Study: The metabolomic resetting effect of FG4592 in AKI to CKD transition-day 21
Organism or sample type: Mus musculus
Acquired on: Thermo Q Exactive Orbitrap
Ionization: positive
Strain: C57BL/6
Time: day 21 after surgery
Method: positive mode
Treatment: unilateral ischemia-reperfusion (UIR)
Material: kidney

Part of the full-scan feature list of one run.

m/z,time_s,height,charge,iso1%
90.1,35,2.2e6,-,-
130.1,35,2.0e6,-,-
83.1,35,1.6e6,-,-
136.1,35,1.5e6,-,-
84.0,35,1.5e6,-,-
166.1,35,1.3e6,1,9
126.1,35,1.3e6,-,-
86.1,35,9.8e5,-,-
86.1,35,9.2e5,-,-
138.1,35,9.0e5,-,-
99.0,35,8.5e5,-,-
99.0,35,7.9e5,-,-
173.0,35,7.5e5,-,-
112.1,35,7.2e5,-,-
98.1,35,5.7e5,-,-
228.0,35,5.3e5,-,-
113.0,35,5.2e5,-,-
142.1,35,5.2e5,-,-
100.1,35,5.1e5,-,-
158.1,35,4.9e5,-,-
183.1,35,4.7e5,-,-
126.1,35,4.5e5,-,-
169.1,35,4.4e5,-,-
139.1,35,4.4e5,-,-
136.0,35,4.3e5,-,-
195.1,35,4.2e5,-,-
224.1,35,4.0e5,-,-
204.1,35,3.8e5,-,-
141.1,35,3.8e5,-,-
122.1,35,3.7e5,-,-
96.0,35,3.5e5,-,-
124.1,35,2.7e5,-,-
194.1,35,2.7e5,-,-
197.1,35,2.4e5,-,-
196.1,35,2.1e5,-,-
166.1,35,2.1e5,-,-
197.1,35,2.0e5,-,-
133.1,35,1.8e5,-,-
214.0,35,1.8e5,-,-
167.0,35,1.7e5,-,-
144.1,36,3.2e6,1,8
115.0,36,3.1e6,1,7
167.1,36,1.2e6,-,-
90.1,36,9.1e5,-,-
114.1,36,8.9e5,-,-
111.0,36,7.2e5,-,-
88.0,36,5.2e5,-,-
199.1,36,4.8e5,-,-
167.0,36,3.4e5,-,-
206.1,36,3.3e5,-,-
112.0,36,3.3e5,-,-
145.1,36,3.2e5,-,-
167.1,36,3.1e5,-,-
181.1,36,2.7e5,-,-
139.1,36,2.6e5,-,-
143.1,36,2.6e5,-,-
163.0,36,2.5e5,-,-
177.1,36,2.5e5,-,-
165.1,36,2.4e5,-,-
211.1,36,2.3e5,-,-
178.1,36,2.1e5,-,-
137.0,38,2.0e6,-,-
136.1,38,1.1e6,-,-
158.1,38,6.7e5,-,-
140.1,38,6.5e5,-,-
156.0,38,4.4e5,-,-
139.1,38,4.3e5,-,-
126.1,38,3.4e5,-,-
167.1,39,1.2e6,-,-
194.1,39,8.0e5,-,-
131.0,39,7.4e5,-,-
99.0,39,5.7e5,-,-
154.1,39,5.5e5,-,-
158.1,39,5.4e5,-,-
111.1,39,5.3e5,-,-
142.1,39,5.0e5,-,-
199.2,39,4.8e5,-,-
224.1,39,4.5e5,-,-
169.1,39,4.0e5,-,-
156.1,39,3.9e5,-,-
140.0,39,3.3e5,-,-
154.0,39,3.3e5,-,-
167.1,39,2.9e5,-,-
121.1,39,2.9e5,-,-
139.1,39,2.6e5,-,-
183.1,39,2.6e5,-,-
182.1,39,2.4e5,-,-
135.1,39,2.2e5,-,-
144.1,40,1.4e6,-,-
166.1,40,1.0e6,1,15
140.1,40,6.1e5,-,-
152.1,40,5.8e5,-,-
107.1,40,5.1e5,-,-
125.1,40,5.1e5,-,-
237.2,40,3.9e5,-,-
187.1,40,2.7e5,-,-
205.1,42,2.6e6,-,-
115.0,42,2.2e6,-,-
130.1,42,1.4e6,-,-
136.1,42,1.2e6,-,-
156.1,42,3.0e5,-,-
185.1,42,2.4e5,-,-
164.1,42,2.2e5,-,-
211.1,42,2.2e5,-,-
179.1,42,2.0e5,-,-
132.1,43,2.6e6,1,6
102.1,43,2.3e6,-,-
114.1,43,9.4e5,-,-
167.1,43,7.0e5,-,-
129.1,43,4.8e5,-,-
163.1,43,2.4e5,-,-
97.0,43,2.0e5,-,-
117.1,43,1.7e5,-,-
171.1,45,2.4e6,-,-
177.0,45,1.3e6,-,-
194.1,45,8.8e5,-,-
160.1,45,5.2e5,-,-
125.1,45,4.5e5,-,-
135.1,45,2.9e5,-,-
140.0,45,2.6e5,-,-
149.1,45,2.5e5,-,-
174.1,45,2.3e5,-,-
119.1,46,5.0e5,-,-
121.1,46,3.4e5,-,-
137.1,46,3.4e5,-,-
115.0,47,1.6e6,-,-
160.0,47,1.0e6,1,16
237.2,47,4.0e5,-,-
153.1,47,4.0e5,-,-
206.1,47,3.9e5,-,-
135.0,47,3.2e5,-,-
180.1,47,1.9e5,-,-
128.1,49,2.4e6,-,-
101.1,49,1.9e6,-,-
123.1,49,1.1e6,-,-
126.1,49,1.1e6,-,-
107.1,49,5.1e5,-,-
93.1,49,4.1e5,-,-
172.1,49,2.4e5,-,-
222.1,49,1.8e5,-,-
149.1,49,1.7e5,-,-
132.1,50,2.5e6,1,8
137.0,50,2.3e6,-,-
155.0,50,1.1e6,-,-
124.0,50,1.1e6,-,-
158.1,50,6.4e5,-,-
100.1,50,3.5e5,-,-
146.1,50,3.4e5,-,-
179.1,50,2.3e5,-,-
143.0,52,1.7e6,1,14
151.1,52,1.4e6,-,-
169.1,52,4.3e5,-,-
221.1,52,3.4e5,-,-
195.1,52,2.2e5,-,-
163.1,52,2.0e5,-,-
117.1,52,2.0e5,-,-
171.1,53,2.4e6,1,12
101.1,53,2.1e6,-,-
137.1,53,2.0e6,-,-
102.1,53,1.3e6,-,-
160.0,53,1.1e6,-,-
223.1,53,6.3e5,-,-
107.1,53,5.4e5,-,-
136.0,53,5.3e5,-,-
121.1,53,3.5e5,-,-
152.1,53,3.3e5,-,-
170.1,53,2.6e5,-,-
223.1,55,2.9e5,-,-
436.3,55,2.4e5,-,-
97.0,55,2.0e5,-,-
156.0,56,6.2e5,-,-
224.1,56,5.4e5,-,-
182.1,56,2.4e5,-,-
205.1,58,3.1e6,1,14
132.1,58,7.2e5,-,-
155.1,58,2.8e5,-,-
132.1,59,2.1e6,-,-
143.0,59,1.5e6,-,-
301.1,59,8.8e5,-,-
391.3,59,8.2e5,-,-
115.1,59,2.7e5,-,-
134.1,59,2.1e5,-,-
279.2,59,1.7e5,-,-
171.1,61,2.4e6,-,-
167.1,61,4.7e5,-,-
199.2,63,8.1e5,-,-
224.1,63,5.5e5,-,-
237.2,63,4.7e5,1,21
163.1,63,2.8e5,-,-
249.1,63,2.5e5,-,-
155.0,65,1.5e6,-,-
130.1,65,9.6e5,1,17
126.0,65,2.1e5,-,-
160.0,66,2.4e6,-,-
142.0,66,2.3e6,-,-
155.0,66,2.1e6,1,16
102.1,66,2.0e6,-,-
132.0,66,1.4e6,-,-
126.1,66,1.1e6,-,-
168.0,66,3.0e5,-,-
